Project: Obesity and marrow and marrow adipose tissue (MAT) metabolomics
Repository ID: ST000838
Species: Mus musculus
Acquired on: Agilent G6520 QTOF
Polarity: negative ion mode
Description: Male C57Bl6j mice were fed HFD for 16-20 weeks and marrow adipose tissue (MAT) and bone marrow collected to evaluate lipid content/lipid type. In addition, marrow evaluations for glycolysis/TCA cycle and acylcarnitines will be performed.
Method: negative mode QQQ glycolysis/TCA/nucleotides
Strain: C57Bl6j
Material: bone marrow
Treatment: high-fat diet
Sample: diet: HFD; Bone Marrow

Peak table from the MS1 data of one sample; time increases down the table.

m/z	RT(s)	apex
746.965	726	1.9e3
657.029	726	1.7e3
533.983	726	1.5e3
332.024	726	1.4e3
539.008	726	1.1e3
923.967	726	1.1e3
517.991	727	3.3e3
730.986	727	2.7e3
214.033	727	2.4e3
694.990	727	2.2e3
494.042	727	2.1e3
724.982	727	2.0e3
458.047	727	1.9e3
508.023	727	1.7e3
687.019	727	1.5e3
303.234	727	1.5e3
701.001	727	1.3e3
532.001	728	4.8e3
355.000	728	3.7e3
524.000	728	2.8e3
548.105	728	2.1e3
716.977	728	1.6e3
597.945	728	1.6e3
788.950	728	1.3e3
555.962	728	1.2e3
561.985	728	1.2e3
553.983	729	4.2e3
510.018	729	2.5e3
480.027	729	2.4e3
710.970	729	1.6e3
760.974	729	1.6e3
804.932	729	1.4e3
209.979	729	1.4e3
364.964	729	1.4e3
901.981	729	1.3e3
732.959	729	1.2e3
340.995	730	2.8e3
539.975	730	1.9e3
229.943	731	2.3e3
613.928	731	1.9e3
547.982	731	1.4e3
251.988	732	3.7e3
611.947	732	2.4e3
569.961	732	2.1e3
738.991	732	1.2e3
589.963	732	1.2e3
434.943	733	3.1e3
627.927	733	1.9e3
267.962	733	1.4e3
643.912	733	1.3e3
629.910	733	1.2e3
436.932	734	1.9e3
378.972	734	1.7e3
583.967	735	1.5e3
494.895	735	1.2e3
546.015	736	2.7e3
567.997	737	3.5e3
390.136	738	4.7e3
774.997	738	1.4e3
363.902	738	1.2e3
219.979	741	4.9e3
169.031	741	3.3e3
508.909	741	2.5e3
205.008	741	1.2e3
790.987	741	1.2e3
980.018	741	1.1e3
566.037	742	5.0e3
639.970	742	4.2e3
223.994	742	3.0e3
289.968	742	2.6e3
129.035	742	2.6e3
221.976	742	2.1e3
673.916	742	2.1e3
846.959	742	2.1e3
713.903	742	1.9e3
550.064	742	1.6e3
583.012	742	1.4e3
830.989	742	1.2e3
880.905	742	1.2e3
920.894	742	1.2e3
260.024	742	1.2e3
406.968	743	5.1e3
464.927	743	4.4e3
655.945	743	4.3e3
576.004	743	3.6e3
377.013	743	3.0e3
789.004	743	2.8e3
671.919	743	2.6e3
528.081	743	2.5e3
773.028	743	2.4e3
613.958	743	2.3e3
804.977	743	2.2e3
862.934	743	2.0e3
767.023	743	1.9e3
751.045	743	1.8e3
697.928	743	1.7e3
864.928	743	1.5e3
731.871	743	1.4e3
408.966	743	1.3e3
540.857	743	1.3e3
